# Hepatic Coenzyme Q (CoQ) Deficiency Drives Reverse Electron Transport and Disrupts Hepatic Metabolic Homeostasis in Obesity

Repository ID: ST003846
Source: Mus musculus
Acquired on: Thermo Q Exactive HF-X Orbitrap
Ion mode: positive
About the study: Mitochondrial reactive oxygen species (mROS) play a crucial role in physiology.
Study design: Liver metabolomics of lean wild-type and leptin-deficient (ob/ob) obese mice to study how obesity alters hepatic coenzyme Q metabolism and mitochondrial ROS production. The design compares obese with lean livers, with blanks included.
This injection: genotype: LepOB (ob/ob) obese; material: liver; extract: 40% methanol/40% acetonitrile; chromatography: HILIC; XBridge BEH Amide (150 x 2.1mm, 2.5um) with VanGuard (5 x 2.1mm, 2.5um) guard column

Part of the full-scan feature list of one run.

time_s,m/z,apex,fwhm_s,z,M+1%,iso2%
91,855.572,4.6e4,18,-,-,-
91,115.054,4.6e4,9,-,-,-
91,414.990,4.6e4,19,-,-,-
91,844.526,2.1e4,5,-,-,-
92,431.979,5.9e4,17,-,-,-
92,198.952,2.1e4,18,-,-,-
93,506.110,8.2e4,19,-,-,-
93,326.058,8.0e4,27,-,-,-
93,179.995,7.4e4,19,-,-,-
93,342.051,5.5e4,13,-,-,-
93,87.045,4.3e4,21,-,-,-
93,118.066,2.2e4,14,-,-,-
95,324.059,1.6e5,29,-,-,-
95,813.684,6.6e4,16,1,40,-
95,331.027,6.0e4,22,-,-,-
95,701.631,4.1e4,17,-,-,-
95,866.639,2.8e4,14,-,-,-
95,199.949,2.0e4,8,-,-,-
96,417.963,8.4e4,23,-,-,-
96,415.965,8.1e4,16,-,-,-
96,265.887,6.4e4,20,-,-,-
96,284.207,3.8e4,14,-,-,-
96,893.658,3.7e4,18,-,-,-
96,425.280,2.5e4,8,-,-,-
97,700.628,5.2e4,17,-,-,-
97,269.966,3.1e4,16,-,-,-
99,285.290,4.0e4,5,-,-,-
99,354.820,3.6e4,17,-,-,-
99,267.968,3.0e4,14,-,-,-
99,140.032,2.4e4,14,-,-,-
99,89.072,1.9e4,12,-,-,-
100,322.848,6.0e4,17,-,-,-
100,267.885,5.0e4,20,-,-,-
100,99.532,4.6e4,82,-,-,-
100,252.940,3.3e4,20,-,-,-
100,226.988,3.1e4,16,-,-,-
100,741.655,2.6e4,10,-,-,-
100,358.816,2.4e4,13,-,-,-
100,105.996,2.0e4,12,-,-,-
101,189.053,2.1e4,18,-,-,-
